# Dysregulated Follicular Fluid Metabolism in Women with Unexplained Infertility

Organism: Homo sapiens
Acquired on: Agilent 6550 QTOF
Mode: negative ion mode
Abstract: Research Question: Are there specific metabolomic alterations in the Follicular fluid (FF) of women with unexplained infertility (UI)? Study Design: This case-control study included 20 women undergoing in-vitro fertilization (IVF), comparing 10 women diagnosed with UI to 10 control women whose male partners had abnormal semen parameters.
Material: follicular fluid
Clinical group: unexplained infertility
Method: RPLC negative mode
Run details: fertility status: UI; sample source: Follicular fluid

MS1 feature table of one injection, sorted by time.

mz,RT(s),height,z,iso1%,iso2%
653.4754,664,9.0e3,-,-,-
627.4664,664,7.8e3,-,-,-
753.5134,664,6.4e3,1,48,55
726.5277,664,5.7e3,-,-,-
727.4980,664,4.1e3,-,-,-
700.5092,664,3.1e3,-,-,-
677.4773,664,3.0e3,1,59,68
703.4933,664,2.9e3,1,60,-
860.6244,664,2.7e3,-,-,-
816.5207,668,1.2e5,1,44,-
840.5191,668,3.8e4,1,45,80
826.5465,668,2.7e4,1,47,-
844.6307,668,1.9e4,-,-,-
729.5098,668,1.7e4,1,51,67
682.5759,668,1.6e4,1,46,-
629.4774,668,1.1e4,-,-,-
850.5421,668,1.0e4,1,44,-
627.5481,668,7.7e3,1,41,44
705.5034,668,4.8e3,1,48,46
656.5650,668,4.5e3,-,-,-
862.6363,668,4.4e3,-,-,-
631.4790,668,4.2e3,1,46,-
733.5239,668,4.2e3,-,-,-
833.6332,668,4.1e3,-,-,-
885.5393,672,2.4e5,1,47,20
792.5217,672,2.0e5,1,41,54
818.5297,672,1.1e5,1,39,-
861.5377,672,6.1e4,1,48,24
802.5462,672,5.2e4,1,43,37
776.5330,672,6.8e3,1,50,100
909.5341,672,6.7e3,1,62,-
852.5518,672,6.4e3,1,44,-
800.5240,672,6.2e3,1,53,-
685.5859,672,6.1e3,-,-,-
788.5270,672,4.9e3,-,-,-
657.5002,672,4.6e3,-,-,-
828.5586,677,2.5e4,1,43,-
686.5879,677,6.1e3,-,-,-
670.5838,677,3.8e3,-,-,-
838.5596,677,3.4e3,-,-,-
765.5521,681,9.3e3,-,-,-
911.5457,681,4.9e3,1,52,-
913.5620,681,2.9e3,-,-,-
844.5503,686,9.1e4,1,49,-
796.5352,686,2.9e4,1,34,12
854.5756,686,1.7e4,1,52,-
878.5703,686,4.1e3,1,63,56
867.6140,686,3.1e3,-,-,-
820.5498,691,1.4e5,1,43,43
846.5615,691,7.0e4,1,49,30
830.5738,691,2.9e4,1,46,-
868.5491,691,1.9e4,1,53,75
856.5888,691,9.8e3,1,49,34
836.6985,691,8.9e3,-,-,-
872.5691,694,6.5e3,1,51,36
855.6455,698,2.9e3,-,-,-
918.7858,700,4.3e3,1,61,-
942.7863,700,2.8e3,-,-,-
944.8014,702,6.4e3,1,55,-
920.7985,702,4.4e3,1,61,63
946.8140,704,8.8e3,1,55,63
797.6412,706,2.6e3,-,-,-
819.5980,707,1.4e4,-,-,-
960.7274,712,4.0e3,1,66,-
986.7410,712,3.2e3,1,66,-
938.9254,712,2.6e3,-,-,-
988.7575,715,4.5e3,1,72,-
304.9822,718,2.8e3,-,-,-
216.9860,718,2.8e3,-,-,-
988.9216,718,2.7e3,-,-,-
833.6126,724,5.6e3,1,51,-
848.6329,732,2.6e4,-,-,-
797.6350,732,4.8e3,1,51,-
821.6146,733,2.7e4,1,46,42
847.6313,738,5.7e4,-,-,-
771.6225,738,3.0e3,1,51,-
857.6584,738,2.8e3,1,73,-
340.9893,738,2.6e3,-,-,-
666.0453,741,6.6e3,-,-,-
572.4860,743,3.1e3,-,-,-
490.9930,745,2.5e3,-,-,-
384.9860,749,2.7e3,-,-,-
799.6539,753,4.2e3,-,-,-
667.0174,753,3.8e3,-,-,-
382.9941,754,3.1e3,-,-,-
602.9994,755,3.2e3,-,-,-
849.6448,756,5.9e4,-,-,-
835.6314,756,1.6e4,1,49,42
394.9907,756,3.6e3,-,-,-
448.9952,756,3.1e3,-,-,-
683.0007,756,2.6e3,-,-,-
665.0024,756,2.5e3,-,-,-
580.9963,760,3.2e3,-,-,-
633.0017,760,2.9e3,-,-,-
793.5230,760,2.8e3,-,-,-
592.9982,760,2.8e3,-,-,-
630.9945,760,2.6e3,-,-,-
850.6471,763,2.5e4,1,75,30
306.9869,763,3.2e3,-,-,-
516.9934,763,3.1e3,-,-,-
320.9869,763,3.1e3,-,-,-
620.9985,763,2.9e3,-,-,-
542.9961,765,3.1e3,-,-,-
659.0022,765,2.7e3,-,-,-
907.5994,766,7.8e3,1,48,62
905.5881,766,4.2e3,1,55,-
818.5282,766,3.3e3,-,-,-
689.0008,766,2.6e3,-,-,-
719.0031,766,2.6e3,-,-,-
330.9868,769,4.1e3,-,-,-
794.5258,769,4.0e3,-,-,-
438.9935,769,3.7e3,-,-,-
426.9915,769,3.4e3,-,-,-
508.9942,769,3.2e3,-,-,-
498.9943,769,3.2e3,-,-,-
846.5591,769,2.7e3,-,-,-
663.0000,769,2.5e3,-,-,-
374.9906,772,3.8e3,-,-,-
510.9944,772,3.6e3,-,-,-
346.9891,772,3.5e3,-,-,-
514.9972,772,3.0e3,-,-,-
250.9917,772,2.6e3,-,-,-
735.0044,772,2.6e3,-,-,-
792.5197,774,5.5e3,-,-,-
816.5189,774,3.5e3,-,-,-
470.9936,774,3.4e3,-,-,-
506.9944,774,3.3e3,-,-,-
536.9972,774,3.2e3,-,-,-
548.9963,774,3.1e3,-,-,-
334.9890,777,4.3e3,-,-,-
424.9907,777,3.4e3,-,-,-
504.9910,777,3.4e3,-,-,-
588.9982,777,3.1e3,-,-,-
594.9967,777,2.8e3,-,-,-
494.9938,778,3.6e3,-,-,-
524.9945,778,3.4e3,-,-,-
583.0003,778,3.4e3,-,-,-
540.9950,778,3.1e3,-,-,-
538.9963,778,2.9e3,-,-,-
679.0017,778,2.8e3,-,-,-
336.9892,780,4.4e3,-,-,-
246.9915,780,3.6e3,-,-,-
627.0006,780,2.8e3,-,-,-
196.9851,780,2.8e3,-,-,-
965.5537,780,2.6e3,1,52,90
394.9900,782,3.7e3,-,-,-
715.0035,782,2.9e3,-,-,-
490.9921,787,3.6e3,-,-,-
596.9996,787,2.9e3,-,-,-
609.0009,787,2.9e3,-,-,-
502.9942,788,3.1e3,-,-,-
697.0035,788,2.7e3,-,-,-
182.9853,788,2.6e3,-,-,-
388.9941,789,3.8e3,-,-,-
290.9869,790,3.9e3,-,-,-
566.9963,790,3.0e3,-,-,-
731.0016,790,2.5e3,-,-,-
586.9985,792,3.3e3,-,-,-
556.9968,792,3.0e3,-,-,-
222.9942,792,3.0e3,-,-,-
558.9981,794,3.0e3,-,-,-
244.9855,797,3.6e3,-,-,-
478.9930,797,3.3e3,-,-,-
196.9830,797,2.9e3,-,-,-
256.9870,797,2.9e3,-,-,-
306.9887,800,3.6e3,-,-,-
550.9985,800,3.4e3,-,-,-
446.9935,800,3.4e3,-,-,-
202.9902,800,2.7e3,-,-,-
162.9959,802,3.1e3,-,-,-
320.9857,806,3.1e3,-,-,-
711.0048,807,2.6e3,-,-,-
246.9898,812,3.4e3,-,-,-
364.9904,815,3.7e3,-,-,-
290.9840,818,3.9e3,-,-,-
274.9896,818,3.1e3,-,-,-
647.0021,818,2.9e3,-,-,-
377.0773,819,3.3e3,-,-,-
584.9981,820,2.8e3,-,-,-
462.9912,822,2.9e3,-,-,-
268.9869,827,4.0e3,-,-,-
152.9934,827,2.6e3,-,-,-
128.9932,828,2.6e3,-,-,-
288.9914,829,2.8e3,-,-,-
272.9912,830,3.3e3,-,-,-
522.9941,831,3.6e3,-,-,-
596.9992,842,2.6e3,-,-,-
382.9952,843,3.5e3,-,-,-
442.9915,843,3.3e3,-,-,-
270.9835,846,3.3e3,-,-,-
654.9997,849,2.8e3,-,-,-
440.9932,853,3.5e3,-,-,-
530.9952,854,3.2e3,-,-,-
294.9856,855,3.6e3,-,-,-
208.9811,855,2.6e3,-,-,-
484.9928,860,3.3e3,-,-,-
572.9977,862,3.0e3,-,-,-
675.0019,862,2.6e3,-,-,-
526.9963,864,3.3e3,-,-,-
488.9939,865,3.8e3,-,-,-
